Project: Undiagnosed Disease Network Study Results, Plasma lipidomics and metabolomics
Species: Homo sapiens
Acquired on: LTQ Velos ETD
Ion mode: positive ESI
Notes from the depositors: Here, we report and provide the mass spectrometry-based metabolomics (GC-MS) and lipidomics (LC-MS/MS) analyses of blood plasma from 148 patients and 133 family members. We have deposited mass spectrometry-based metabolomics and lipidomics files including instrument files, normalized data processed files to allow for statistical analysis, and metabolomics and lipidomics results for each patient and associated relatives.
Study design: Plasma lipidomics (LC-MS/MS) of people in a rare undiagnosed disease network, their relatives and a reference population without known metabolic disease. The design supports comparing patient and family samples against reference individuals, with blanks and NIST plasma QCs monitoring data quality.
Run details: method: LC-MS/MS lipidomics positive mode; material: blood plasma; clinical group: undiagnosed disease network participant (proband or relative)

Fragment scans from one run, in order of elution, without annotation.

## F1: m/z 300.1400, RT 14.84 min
- 152.129, 7
- 167.119, 13
- 168.040, 6
- 175.082, 7
- 189.027, 5
- 201.161, 8
- 226.271, 5
- 239.968, 50
- 240.923, 17
- 254.081, 13
- 258.780, 10
- 264.165, 17
- 265.212, 5
- 282.242, 73
- 283.168, 100

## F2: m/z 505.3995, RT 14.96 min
- 157.090, 5
- 281.025, 16
- 283.033, 16
- 321.228, 4
- 401.334, 6
- 417.014, 8
- 418.176, 5
- 445.214, 10
- 447.276, 5
- 469.282, 6
- 470.973, 6
- 487.275, 55
- 488.269, 11
- 496.873, 100

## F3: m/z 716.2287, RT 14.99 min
- 149.045, 10
- 221.084, 5
- 223.064, 16
- 225.043, 9
- 237.080, 66
- 266.999, 12
- 281.051, 23
- 285.010, 26
- 299.062, 16
- 341.018, 43
- 355.070, 100
- 359.029, 32
- 371.103, 5
- 429.088, 16

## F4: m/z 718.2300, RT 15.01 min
- 149.045, 20
- 163.061, 6
- 221.083, 6
- 223.065, 20
- 224.065, 5
- 225.044, 13
- 226.043, 4
- 237.080, 91
- 238.081, 24
- 239.076, 28
- 266.999, 11
- 268.994, 9
- 276.158, 5
- 281.052, 30
- 282.052, 10
- 283.047, 17
- 285.010, 25
- 286.011, 10
- 287.006, 15
- 299.061, 22
- 300.063, 9
- 301.057, 12
- 341.017, 38
- 342.018, 22
- 343.016, 40
- 355.071, 85
- 356.071, 51
- 357.068, 100
- 359.029, 35
- 360.029, 14
- 361.026, 30
- 371.099, 5
- 429.088, 9
- 430.090, 7
- 431.088, 26
- 454.668, 5

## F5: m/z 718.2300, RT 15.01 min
- 281.011, 5
- 282.095, 4
- 283.072, 5
- 297.023, 6
- 299.101, 5
- 355.024, 15
- 356.012, 9
- 357.108, 19
- 371.044, 16
- 372.113, 12
- 373.089, 21
- 429.065, 51
- 430.079, 36
- 431.041, 94
- 445.094, 18
- 446.128, 16
- 447.070, 40
- 521.175, 9
- 652.998, 14
- 667.375, 6
- 668.984, 100
- 683.144, 74

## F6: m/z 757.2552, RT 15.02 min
- 209.036, 16
- 264.996, 10
- 355.265, 12
- 367.241, 14
- 379.077, 10
- 408.964, 16
- 417.279, 10
- 438.489, 9
- 439.387, 9
- 474.746, 18
- 476.364, 12
- 501.214, 12
- 504.250, 9
- 529.379, 31
- 574.486, 30
- 584.466, 19
- 653.527, 12
- 663.404, 13
- 672.200, 9
- 673.117, 9
- 682.628, 25
- 685.299, 9
- 693.917, 12
- 697.412, 43
- 698.470, 100
- 699.373, 24
- 701.468, 13
- 713.004, 17
- 713.676, 19
- 723.416, 13
- 727.205, 40
- 738.613, 34
- 739.553, 56
- 740.542, 11
- 748.088, 12
- 749.008, 10

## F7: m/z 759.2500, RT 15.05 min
- 183.977, 100
- 195.150, 8
- 280.997, 22
- 284.327, 9
- 291.256, 9
- 295.082, 7
- 305.228, 9
- 341.067, 7
- 350.312, 8
- 399.031, 8
- 415.219, 17
- 424.829, 7
- 430.125, 11
- 433.250, 15
- 444.305, 11
- 473.504, 8
- 504.180, 24
- 513.194, 10
- 543.505, 15
- 545.499, 7
- 571.405, 8
- 575.381, 16
- 614.631, 16
- 629.227, 17
- 655.630, 9
- 659.694, 10
- 674.252, 9
- 685.810, 19
- 696.469, 16
- 698.340, 10
- 699.445, 61
- 708.346, 12
- 710.174, 6
- 722.700, 14
- 740.510, 53
- 741.532, 51

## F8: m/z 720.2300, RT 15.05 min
- 183.934, 5
- 283.098, 5
- 285.011, 5
- 343.146, 4
- 355.080, 6
- 357.078, 18
- 358.157, 9
- 359.160, 12
- 371.192, 7
- 372.181, 9
- 373.111, 15
- 374.113, 7
- 375.148, 12
- 429.038, 13
- 430.047, 24
- 431.030, 65
- 432.029, 44
- 433.057, 60
- 445.169, 6
- 447.120, 21
- 448.177, 17
- 449.055, 27
- 465.404, 18
- 466.413, 15
- 505.093, 4
- 654.292, 4
- 655.217, 11
- 670.004, 7
- 671.039, 100
- 684.467, 13
- 685.142, 54
- 701.632, 5
- 702.625, 6

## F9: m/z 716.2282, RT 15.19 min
- 149.045, 12
- 207.033, 4
- 221.084, 5
- 223.065, 13
- 225.043, 9
- 237.080, 63
- 266.999, 9
- 281.052, 23
- 285.010, 21
- 299.062, 20
- 341.018, 45
- 355.070, 100
- 359.029, 33
- 371.099, 4
- 429.088, 16

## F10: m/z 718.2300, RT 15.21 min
- 281.084, 6
- 281.986, 7
- 283.059, 6
- 297.078, 4
- 299.050, 5
- 340.981, 6
- 355.009, 17
- 356.105, 11
- 357.011, 15
- 371.036, 19
- 372.037, 8
- 373.037, 9
- 429.037, 55
- 430.068, 48
- 431.006, 100
- 445.113, 24
- 446.030, 13
- 446.996, 40
- 521.166, 4
- 653.058, 10
- 668.410, 26
- 669.053, 68
- 682.513, 12
- 683.160, 66
- 699.307, 6
- 700.662, 9

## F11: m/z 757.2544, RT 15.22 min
- 184.106, 15
- 208.194, 13
- 267.203, 12
- 283.288, 13
- 321.170, 16
- 360.331, 10
- 437.068, 11
- 475.261, 10
- 492.348, 15
- 501.270, 15
- 511.381, 12
- 541.363, 29
- 557.454, 13
- 572.603, 23
- 574.008, 15
- 616.417, 11
- 621.279, 16
- 627.433, 13
- 639.489, 14
- 666.762, 10
- 669.436, 11
- 672.413, 28
- 685.570, 20
- 695.661, 18
- 697.338, 62
- 698.614, 63
- 700.524, 16
- 703.738, 16
- 711.512, 13
- 718.491, 11
- 721.272, 16
- 725.856, 10
- 729.431, 26
- 738.540, 50
- 739.673, 100
- 748.159, 19

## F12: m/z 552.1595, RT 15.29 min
- 147.066, 9
- 149.045, 31
- 163.061, 5
- 221.085, 10
- 281.051, 100
- 299.062, 71
- 326.965, 6
- 341.018, 15
- 344.977, 7
- 359.029, 11
- 415.037, 58
- 503.107, 17

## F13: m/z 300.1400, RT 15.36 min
- 107.014, 6
- 114.032, 7
- 121.097, 7
- 151.017, 5
- 153.109, 9
- 162.110, 19
- 167.974, 12
- 169.985, 6
- 171.037, 7
- 197.103, 7
- 198.236, 6
- 212.174, 21
- 215.106, 5
- 223.099, 4
- 226.248, 15
- 240.006, 7
- 241.106, 5
- 242.153, 5
- 258.216, 27
- 264.103, 11
- 265.190, 23
- 282.057, 80
- 283.185, 100

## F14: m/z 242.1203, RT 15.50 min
- 101.078, 5
- 116.109, 6
- 124.168, 5
- 125.111, 9
- 128.149, 9
- 145.027, 5
- 149.976, 5
- 156.059, 16
- 157.142, 14
- 160.911, 12
- 164.095, 6
- 169.087, 20
- 171.191, 5
- 182.080, 57
- 183.157, 5
- 184.990, 7
- 196.167, 8
- 196.894, 8
- 199.094, 5
- 199.940, 7
- 205.246, 7
- 214.124, 12
- 224.135, 100
- 225.191, 74
- 226.145, 7

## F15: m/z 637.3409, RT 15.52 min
- 255.078, 2
- 281.130, 4
- 311.141, 8
- 337.193, 5
- 353.188, 1
- 367.204, 13
- 375.112, 5
- 385.214, 3
- 431.175, 29
- 637.343, 100

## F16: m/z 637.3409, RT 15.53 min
- 311.140, 5
- 353.185, 5
- 367.226, 12
- 375.117, 41
- 431.160, 100

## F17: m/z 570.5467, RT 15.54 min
- 121.045, 5
- 123.005, 5
- 135.024, 11
- 137.067, 7
- 149.057, 7
- 150.851, 5
- 163.189, 4
- 207.107, 6
- 225.118, 52
- 254.227, 25
- 272.268, 100
- 328.301, 15
- 478.320, 10
- 496.447, 15
- 514.272, 8
- 552.398, 10
- 553.387, 13

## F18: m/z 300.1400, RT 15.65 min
- 93.043, 6
- 106.076, 16
- 114.043, 11
- 164.804, 16
- 167.997, 7
- 190.993, 8
- 193.116, 9
- 197.174, 9
- 220.139, 7
- 224.042, 7
- 228.092, 5
- 236.203, 6
- 237.266, 6
- 238.237, 7
- 239.987, 19
- 247.160, 4
- 255.117, 11
- 265.231, 12
- 282.261, 100
- 283.197, 100
- 284.038, 22
- 286.934, 6

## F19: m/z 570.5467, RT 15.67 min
- 123.091, 4
- 135.004, 10
- 136.997, 4
- 149.167, 6
- 163.029, 4
- 207.197, 5
- 225.128, 45
- 254.235, 21
- 271.300, 10
- 272.230, 100
- 283.276, 4
- 328.253, 15
- 458.125, 4
- 478.285, 45
- 496.411, 10
- 514.214, 29
- 552.399, 11
- 553.366, 9

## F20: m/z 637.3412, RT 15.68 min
- 281.130, 4
- 311.141, 8
- 337.193, 5
- 367.203, 12
- 375.112, 5
- 385.214, 3
- 431.175, 34
- 637.342, 100

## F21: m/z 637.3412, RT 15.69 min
- 297.075, 6
- 337.172, 5
- 353.165, 10
- 367.158, 9
- 375.101, 36
- 431.161, 100
- 581.230, 5

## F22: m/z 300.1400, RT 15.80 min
- 125.031, 7
- 169.218, 13
- 198.249, 7
- 215.874, 5
- 232.216, 5
- 240.081, 10
- 241.118, 8
- 241.993, 9
- 247.128, 5
- 258.068, 8
- 259.017, 7
- 264.180, 8
- 265.277, 6
- 268.265, 15
- 282.297, 13
- 283.182, 100

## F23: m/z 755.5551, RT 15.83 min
- 184.073, 100
- 185.077, 12
- 570.548, 35

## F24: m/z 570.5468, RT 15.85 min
- 120.987, 4
- 123.003, 5
- 135.100, 9
- 137.062, 5
- 149.071, 6
- 207.237, 5
- 225.144, 47
- 272.257, 100
- 328.277, 14
- 371.179, 4
- 478.335, 20
- 496.495, 13
- 552.347, 8
- 553.342, 8

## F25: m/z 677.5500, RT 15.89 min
- 184.073, 100
- 185.077, 29
- 186.078, 13

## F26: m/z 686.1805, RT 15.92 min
- 207.032, 7
- 223.064, 59
- 225.043, 18
- 266.999, 9
- 281.051, 56
- 285.010, 16
- 297.082, 7
- 299.062, 37
- 341.018, 12
- 355.070, 100
- 359.029, 9
- 371.101, 4
- 429.089, 19

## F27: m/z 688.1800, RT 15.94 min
- 149.044, 4
- 184.073, 21
- 207.033, 8
- 223.064, 82
- 224.064, 18
- 225.054, 32
- 226.043, 5
- 227.039, 11
- 266.998, 11
- 268.996, 4
- 281.051, 64
- 282.051, 23
- 283.048, 36
- 285.010, 21
- 286.010, 10
- 287.005, 11
- 297.081, 6
- 299.061, 38
- 300.062, 17
- 301.059, 32
- 341.017, 14
- 342.016, 6
- 343.015, 10
- 355.070, 93
- 356.071, 47
- 357.068, 100
- 359.027, 9
- 360.031, 5
- 361.026, 10
- 371.102, 5
- 373.104, 5
- 429.090, 12
- 430.090, 8
- 431.087, 17

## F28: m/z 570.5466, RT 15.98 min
- 121.037, 4
- 123.073, 5
- 135.033, 9
- 137.172, 6
- 149.054, 6
- 153.164, 5
- 207.232, 4
- 225.160, 50
- 254.290, 20
- 271.284, 7
- 272.269, 100
- 328.328, 15
- 496.458, 14

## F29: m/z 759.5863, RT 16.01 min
- 184.101, 11
- 249.213, 13
- 281.080, 27
- 282.093, 12
- 283.194, 18
- 357.326, 9
- 429.221, 13
- 431.089, 12
- 448.847, 9
- 465.835, 16
- 492.397, 14
- 504.065, 41
- 505.082, 9
- 546.910, 16
- 564.288, 8
- 570.446, 46
- 572.560, 11
- 574.587, 22
- 597.339, 9
- 601.434, 10
- 614.710, 10
- 635.574, 10
- 638.080, 18
- 650.510, 11
- 670.628, 10
- 682.473, 8
- 683.501, 19
- 697.561, 20
- 699.551, 73
- 700.414, 100
- 701.411, 64
- 740.726, 16
- 741.792, 48
- 742.644, 12
- 746.577, 18
- 750.022, 9

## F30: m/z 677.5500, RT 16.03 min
- 184.073, 100
- 185.077, 29
- 186.078, 13

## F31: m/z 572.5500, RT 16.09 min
- 120.975, 5
- 122.993, 7
- 124.049, 4
- 135.019, 15
- 135.987, 7
- 136.992, 8
- 149.018, 8
- 150.008, 7
- 151.062, 4
- 158.096, 4
- 163.102, 5
- 172.070, 4
- 207.041, 6
- 208.105, 4
- 225.143, 42
- 226.112, 38
- 254.191, 22
- 255.199, 22
- 272.210, 94
- 273.227, 100
- 274.220, 12
- 328.252, 12
- 329.271, 17
- 497.421, 20
- 498.446, 6
- 515.513, 6

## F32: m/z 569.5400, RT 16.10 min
- 123.019, 5
- 134.991, 10
- 137.019, 5
- 149.039, 6
- 207.121, 6
- 225.102, 42
- 254.198, 22
- 271.307, 4
- 272.231, 100
- 328.251, 12
- 496.413, 14

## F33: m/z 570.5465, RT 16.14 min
- 134.987, 11
- 137.039, 6
- 149.047, 8
- 151.068, 5
- 207.215, 5
- 225.189, 47
- 226.186, 11
- 254.254, 23
- 255.277, 5
- 272.273, 100
- 273.264, 24
- 328.294, 17
- 496.433, 13

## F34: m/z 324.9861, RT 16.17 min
- 99.052, 9
- 107.082, 10
- 123.050, 22
- 125.136, 13
- 127.084, 17
- 137.110, 16
- 145.000, 5
- 155.088, 4
- 180.896, 11
- 187.107, 10
- 192.943, 15
- 195.022, 9
- 211.010, 4
- 213.045, 16
- 219.104, 8
- 224.133, 8
- 225.252, 5
- 227.132, 5
- 237.292, 7
- 251.093, 13
- 265.146, 22
- 266.301, 9
- 280.174, 7
- 281.353, 7
- 289.271, 4
- 293.224, 9
- 307.246, 100

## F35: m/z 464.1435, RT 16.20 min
- 149.045, 16
- 150.044, 5
- 151.042, 10
- 184.074, 5
- 225.045, 5
- 324.971, 5
- 327.983, 5
- 341.013, 6
- 342.017, 25
- 343.016, 45
- 344.016, 100
- 360.030, 21
- 361.025, 34
- 362.027, 72
- 432.086, 42

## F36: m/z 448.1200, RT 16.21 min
- 147.066, 8
- 148.064, 6
- 149.045, 35
- 149.062, 6
- 150.043, 12
- 151.041, 14
- 167.056, 4
- 225.045, 6
- 226.044, 4
- 227.038, 6
- 326.981, 7
- 327.981, 10
- 342.018, 26
- 343.015, 51
- 344.015, 100
- 360.029, 19
- 361.026, 35
- 362.026, 84

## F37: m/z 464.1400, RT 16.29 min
- 91.868, 6
- 123.838, 7
- 131.936, 6
- 149.045, 17
- 151.041, 12
- 176.967, 6
- 223.251, 6
- 246.956, 7
- 341.024, 13
- 342.020, 15
- 343.015, 100
- 343.176, 6
- 347.226, 7
- 359.029, 15
- 360.030, 10
- 361.026, 66
- 431.087, 36
- 452.856, 6
- 457.230, 6

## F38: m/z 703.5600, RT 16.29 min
- 184.012, 100
- 185.012, 31
- 186.024, 10
- 684.474, 5
- 685.505, 14

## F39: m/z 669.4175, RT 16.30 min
- 114.095, 8
- 129.067, 10
- 177.023, 9
- 180.843, 9
- 187.934, 9
- 205.891, 9
- 252.927, 10
- 282.839, 10
- 294.955, 9
- 321.151, 9
- 331.329, 9
- 341.003, 23
- 499.241, 80
- 526.082, 9
- 545.475, 11
- 555.303, 100
- 611.364, 37

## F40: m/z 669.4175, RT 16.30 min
- 496.174, 5
- 544.409, 13
- 545.490, 12
- 611.278, 100
- 623.501, 4
- 634.283, 11
- 651.479, 20
- 652.431, 5
